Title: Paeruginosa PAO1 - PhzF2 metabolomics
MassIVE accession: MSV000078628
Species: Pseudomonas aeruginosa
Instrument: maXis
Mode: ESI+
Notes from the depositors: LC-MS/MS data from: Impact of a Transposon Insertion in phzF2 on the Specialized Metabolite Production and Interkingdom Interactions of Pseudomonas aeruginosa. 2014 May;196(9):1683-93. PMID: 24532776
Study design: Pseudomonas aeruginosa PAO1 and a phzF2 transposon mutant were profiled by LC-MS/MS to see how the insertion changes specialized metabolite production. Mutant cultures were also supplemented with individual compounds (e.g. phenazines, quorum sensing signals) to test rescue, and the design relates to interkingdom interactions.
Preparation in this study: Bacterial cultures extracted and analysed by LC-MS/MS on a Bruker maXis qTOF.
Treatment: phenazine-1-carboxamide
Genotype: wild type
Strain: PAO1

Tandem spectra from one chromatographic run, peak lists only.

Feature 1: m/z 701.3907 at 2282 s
medium: 409.2916, 315.1076, 339.2859, 362.9245, 555.3462, 294.9372, 158.9648, 355.0685, 410.2931, 430.9168, 532.2761, 503.2478, 531.2753
strong: 226.9520

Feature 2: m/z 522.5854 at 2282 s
medium: 345.1318, 399.1742, 315.1950, 377.2004, 158.9635, 461.5432, 178.0907
strong: 177.0907

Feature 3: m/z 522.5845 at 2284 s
medium: 105.0340, 270.3141, 257.1358, 183.1062, 317.3447, 448.2058, 263.2361, 391.1931, 445.4486, 226.9519
strong: 177.0909, 178.0915

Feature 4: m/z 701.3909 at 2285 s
weak: 356.0704, 211.1357
medium: 339.2905, 315.1048, 503.2509, 555.3553, 362.9260, 294.9434, 158.9642, 340.2936, 410.2997, 531.2795
strong: 226.9517, 409.2908

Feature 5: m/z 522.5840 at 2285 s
medium: 137.0546, 103.0391, 123.1123, 298.3455, 158.9709, 329.2569, 311.2534, 453.2378, 503.8554, 105.0337, 520.5789
strong: 177.0910, 178.0934, 399.1776

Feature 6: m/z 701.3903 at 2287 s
medium: 362.9282, 555.3503, 294.9414, 503.2490, 158.9625, 410.2968, 531.2728, 227.9548, 504.2496, 316.1113
strong: 226.9524, 409.2944, 315.1042, 339.2875

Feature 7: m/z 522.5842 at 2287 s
medium: 105.0322, 399.1901, 520.6871, 133.0847, 520.5828, 339.2945, 389.3004
strong: 177.0934, 377.2035, 230.9265, 157.0865, 142.0934

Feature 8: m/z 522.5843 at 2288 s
medium: 226.9491, 184.8933, 179.1007, 321.1855, 507.4507, 270.3211, 520.5757
strong: 177.0929

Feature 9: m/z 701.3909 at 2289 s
medium: 503.2520, 362.9279, 410.2977, 339.2896, 555.3531, 158.9638, 294.9422, 316.1064, 563.5345, 556.3696, 531.2792
strong: 226.9526, 409.2931, 315.1058

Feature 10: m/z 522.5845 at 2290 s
medium: 389.2452, 123.0485, 198.0863, 385.1799, 377.1976, 462.2697, 492.2564, 130.0468, 178.0896, 520.5801
strong: 177.0938, 399.1914

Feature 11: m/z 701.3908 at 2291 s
weak: 504.2623, 563.5474, 340.2943
medium: 555.3533, 158.9649, 362.9312, 503.2498, 339.2893, 410.2965, 316.1135, 227.9520
strong: 226.9525, 409.2907, 315.1051

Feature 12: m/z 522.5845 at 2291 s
medium: 299.0660, 346.1523, 212.0510, 117.0922, 520.4377, 271.3210, 109.1003, 453.2428, 226.1084, 387.2043
strong: 177.0908, 270.3142, 399.1801, 252.8792

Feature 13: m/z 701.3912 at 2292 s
medium: 503.2466, 362.9291, 410.2946, 294.9412, 158.9653, 555.3528, 504.2524, 295.9411, 211.1282, 564.5383
strong: 226.9525, 315.1028, 409.2936, 339.2887

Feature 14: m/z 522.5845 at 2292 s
strong: 177.0930, 520.5853, 252.9633, 179.0207, 127.1156, 270.2407, 359.0248, 117.0898, 158.9659, 180.9627, 233.1524, 277.2148, 123.0452, 377.1948

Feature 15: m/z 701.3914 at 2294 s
weak: 223.0547, 430.9223, 316.1092, 556.3394, 364.2634
medium: 362.9265, 555.3528, 315.1041, 158.9645, 503.2483, 294.9432, 339.2939
strong: 226.9513, 409.2929

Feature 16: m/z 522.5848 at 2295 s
medium: 141.1161, 178.0990, 226.9492, 270.3220
strong: 177.0917, 298.3412, 105.0369, 519.3765, 116.0809, 133.1030, 152.0387, 399.1781, 400.1838

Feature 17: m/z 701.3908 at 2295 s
medium: 409.2919, 362.9271, 294.9428, 430.9133, 315.1095, 158.9642, 339.2922, 410.2994, 555.3456, 503.2446, 235.2402, 699.3519, 211.1295
strong: 226.9527

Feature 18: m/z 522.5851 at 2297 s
strong: 177.0874, 298.3543, 399.1871, 260.1644, 272.2516, 305.2491, 337.1696, 520.9500, 246.0382, 340.2949, 142.0957, 321.1784, 387.2040, 270.3153

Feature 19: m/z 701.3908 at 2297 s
weak: 340.2876, 563.5426, 556.3503, 227.9520
medium: 339.2931, 362.9285, 294.9396, 158.9653, 409.2966, 364.2649, 410.2908, 315.1053, 503.2442
strong: 226.9527

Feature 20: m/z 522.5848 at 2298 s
medium: 345.1316, 207.0626, 519.8249, 253.1247, 106.9508, 178.0921, 270.3131, 298.3506, 399.1801
strong: 177.0943, 105.0348, 177.1183

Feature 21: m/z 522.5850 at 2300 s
medium: 226.9583, 252.8785, 105.0340, 451.3821, 159.9655, 183.0608, 217.1016, 400.1753, 492.3406, 298.3400, 270.3188
strong: 177.0926, 489.3275

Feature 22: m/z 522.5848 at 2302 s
strong: 177.0915, 195.1277, 519.3070, 347.1840, 133.0830, 314.2065, 395.2496, 413.1660, 454.2601, 256.2975, 422.9598, 270.3155, 520.5782, 399.1747

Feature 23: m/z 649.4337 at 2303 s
medium: 254.2516, 133.1003, 210.0456
strong: 115.0864, 116.0735, 369.3085, 226.9508, 351.3040, 647.4075, 174.9362, 134.0909, 237.2186, 238.2469, 359.3106

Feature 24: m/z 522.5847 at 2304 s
medium: 125.0236, 198.9657, 249.1572, 270.3223, 520.3874
strong: 177.0931, 519.3801, 184.0787, 296.3394, 410.3622, 433.3736, 247.2464, 105.0337, 317.2064

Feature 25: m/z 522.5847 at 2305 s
medium: 146.1321, 252.8761, 316.1951, 298.3430, 163.0585, 205.0940, 317.1930, 413.2564, 437.3285, 245.0943, 252.9732, 299.3412
strong: 177.0930, 178.1017

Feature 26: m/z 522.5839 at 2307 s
medium: 109.1086, 183.1038, 123.0419, 437.3450, 519.3660, 519.8300
strong: 177.0930, 178.1030

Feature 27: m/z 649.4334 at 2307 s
medium: 242.9287, 244.9200, 369.3155, 387.3195, 263.2339, 159.0770
strong: 115.0868, 378.3230, 395.3311, 397.3471, 396.3249, 226.9556, 377.3143, 351.2990

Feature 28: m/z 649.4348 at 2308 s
medium: 265.2663, 352.2846, 647.3954, 264.2375, 413.3451, 633.5609, 416.2608
strong: 115.0891, 377.3198, 395.3288, 369.3158, 351.2990, 264.2700, 378.3197

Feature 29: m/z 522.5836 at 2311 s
medium: 339.2874, 109.1024, 105.0350, 349.2298, 503.2943, 399.1767, 184.9017, 298.3374, 520.3547
strong: 177.0912

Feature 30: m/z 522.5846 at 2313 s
medium: 123.0926, 317.2169, 339.2797, 441.8013, 475.4138, 521.0045, 252.8779, 270.3058
strong: 177.0938, 298.3510, 520.4328, 256.3046, 178.0936, 345.1317

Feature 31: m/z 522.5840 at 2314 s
medium: 389.2444, 435.3335, 520.5697, 483.2662, 403.2715
strong: 177.0913, 399.1790, 520.3001

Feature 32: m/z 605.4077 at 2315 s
medium: 226.9622, 90.9751, 310.2400, 483.2312, 129.9874, 180.0080, 503.3590, 603.4127, 336.9222
strong: 200.9534, 265.9662, 355.0756

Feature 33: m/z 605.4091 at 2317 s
medium: 269.0880, 383.2423, 266.9633, 266.2934, 270.9733, 128.9525
strong: 200.9512, 226.9525, 603.4142, 216.9224, 115.0589, 133.0829, 223.0981, 281.1116

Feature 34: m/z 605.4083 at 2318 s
strong: 226.9519, 265.9728, 603.5200, 603.4047, 468.2651, 183.9844, 227.9595, 266.9818, 323.1303, 200.9537, 201.1144, 252.9601, 603.3575

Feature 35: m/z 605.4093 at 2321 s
medium: 158.9623, 233.1102, 386.2852, 128.9528, 265.9618, 537.2874, 603.3867, 207.1400, 301.2051
strong: 403.2425, 226.9523, 200.9490, 175.0183, 404.2313

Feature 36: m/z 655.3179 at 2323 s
strong: 226.9503, 115.0876, 369.3108, 351.2926, 653.4407, 385.2422, 342.3556, 381.7377, 336.9335, 208.1369, 227.1348, 264.2728, 651.5995, 653.3874

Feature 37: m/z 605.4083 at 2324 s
strong: 233.1142, 403.2321, 226.9512, 196.9796, 603.5386, 210.9988, 249.1589, 264.0952, 284.1137, 221.0686, 247.0826, 399.2494, 109.1002, 197.9772

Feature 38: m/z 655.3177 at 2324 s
strong: 226.9567, 115.0879, 158.9627, 265.9543, 353.2764, 411.1890, 591.5589, 652.5899, 653.5605, 303.1960, 205.0817, 311.3062, 653.6265, 118.0904

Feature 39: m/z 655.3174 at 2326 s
strong: 221.1459, 138.0086, 191.0751, 459.3679, 145.0646, 147.0497, 204.0895, 115.0849, 158.9629, 249.1549, 437.1833, 203.0002, 132.0569, 226.9544

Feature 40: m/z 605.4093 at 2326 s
medium: 226.9480, 191.0779, 472.2363, 132.9863, 133.0872, 201.0247, 405.2560, 148.0494, 165.0897, 197.9691
strong: 233.1133, 403.2431, 265.9609, 200.9533

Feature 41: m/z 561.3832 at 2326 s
strong: 559.1292, 129.0535, 150.9767, 344.2648, 173.1428, 276.9342, 291.8922, 559.5182, 559.3336, 379.1687, 385.1783, 559.3885

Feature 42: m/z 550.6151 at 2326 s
strong: 481.2579, 548.6060, 226.9475, 345.2519, 157.0841, 464.1963, 129.0670, 199.0954, 547.4033, 268.3033, 158.9788, 231.0114, 482.2762

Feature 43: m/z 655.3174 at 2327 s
strong: 115.0833, 283.2668, 161.0210, 227.1291, 270.9838, 403.2540, 381.2334, 226.8745, 351.3137, 352.3020, 375.2511, 652.6177, 227.2010, 388.3243

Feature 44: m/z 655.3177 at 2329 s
strong: 147.0458, 316.2124, 175.9401, 244.9228, 115.0889, 284.1070, 302.3102, 455.0897, 297.2768, 176.1379, 226.9495, 243.0965, 263.2459, 272.9936

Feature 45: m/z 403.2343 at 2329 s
weak: 283.2614, 233.0675, 101.8999, 184.0739, 359.2210, 135.0069, 284.2722, 234.1149, 314.3482, 401.2201
medium: 264.2689, 129.9860, 340.3596
strong: 233.1140

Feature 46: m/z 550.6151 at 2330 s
strong: 298.3488, 481.2607, 439.3255, 237.1129, 158.9658, 548.6132, 169.0510, 345.2272, 422.2530, 444.1692, 142.9378, 357.1718, 223.0664, 482.2698

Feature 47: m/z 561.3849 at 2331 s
strong: 379.1703, 559.3430, 559.5186, 333.1681, 344.2263, 393.1808, 447.1911, 559.4578, 147.0488, 320.9602

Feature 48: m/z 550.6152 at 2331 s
medium: 345.2305, 536.7143, 226.9485, 288.1930, 299.0650, 264.9385, 211.1334, 263.1614, 373.1610
strong: 481.2647, 193.0523, 548.6205, 209.0574, 407.2811

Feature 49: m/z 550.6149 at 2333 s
strong: 211.1335, 548.5992, 407.2772, 294.1442, 329.1770, 481.2569, 296.3338, 482.2582, 516.2802, 237.1158, 313.1783, 408.1214, 140.1443, 210.0399

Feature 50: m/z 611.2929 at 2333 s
strong: 135.0020, 200.9567, 239.0910, 147.0465, 355.0701, 609.4010, 147.0658, 148.0004, 609.5179, 149.0415, 202.9597, 268.9638, 270.9796, 281.0480

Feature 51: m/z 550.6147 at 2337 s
medium: 169.0448, 339.1845, 408.2799, 209.0443, 298.9146, 154.0977, 318.2135, 439.7933, 138.1322
strong: 407.2794, 211.1298, 481.2706, 357.1892, 298.3442

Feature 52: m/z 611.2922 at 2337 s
medium: 147.0531, 524.2957, 409.2319, 420.9392, 475.2578, 540.8189
strong: 200.9550, 135.0038, 343.2173, 609.3986, 270.9794, 609.3052, 177.1158, 268.9726

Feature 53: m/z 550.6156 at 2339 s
medium: 481.2660, 519.8436, 137.1316, 229.1425, 358.1957, 226.9553, 408.2817, 482.2671, 153.1318, 212.1425
strong: 407.2783, 357.1890, 211.1297, 169.0489

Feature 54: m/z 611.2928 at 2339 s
medium: 132.9930, 241.0951, 222.0870, 106.9551, 473.2867
strong: 200.9495, 135.0032, 355.0691, 239.0999, 270.9826, 609.3851, 150.0496, 257.1618, 281.0489

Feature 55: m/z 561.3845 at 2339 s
strong: 147.0494, 145.0743, 559.5215, 558.4819, 194.0521, 202.9943, 236.0919, 307.2223, 177.1185, 104.0184, 215.1430, 291.9802, 133.0916, 311.1451

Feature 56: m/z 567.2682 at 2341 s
weak: 227.9545, 159.9401, 331.1574, 90.9752, 146.0790, 195.1002, 298.3473, 146.9816, 227.0328, 449.0734
medium: 565.3701, 565.2944
strong: 226.9517, 158.9641

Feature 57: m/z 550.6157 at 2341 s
medium: 408.2818, 187.0592, 171.1386, 548.6085, 158.9647, 481.2563, 212.1375, 164.9349, 313.1771, 166.0886, 141.1703
strong: 407.2755, 357.1894, 211.1300

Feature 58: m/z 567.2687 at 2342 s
weak: 90.9771, 63.9296, 227.2050, 123.0439, 159.9680, 294.9392, 214.2627, 105.0632, 137.0987, 501.3189, 564.5401, 565.3619
strong: 226.9528, 158.9650

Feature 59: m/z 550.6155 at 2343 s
medium: 169.0492, 408.2787, 481.2550, 209.0523, 162.1405, 278.1527, 195.0560, 210.0502, 548.5942, 154.1298, 215.0874
strong: 407.2744, 357.1897, 211.1299

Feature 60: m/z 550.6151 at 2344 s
medium: 298.3439, 171.1390, 548.6071, 153.1303, 226.9523, 169.0468, 481.2681, 209.0472, 192.9872, 268.3063, 313.1827
strong: 211.1302, 407.2769, 357.1909
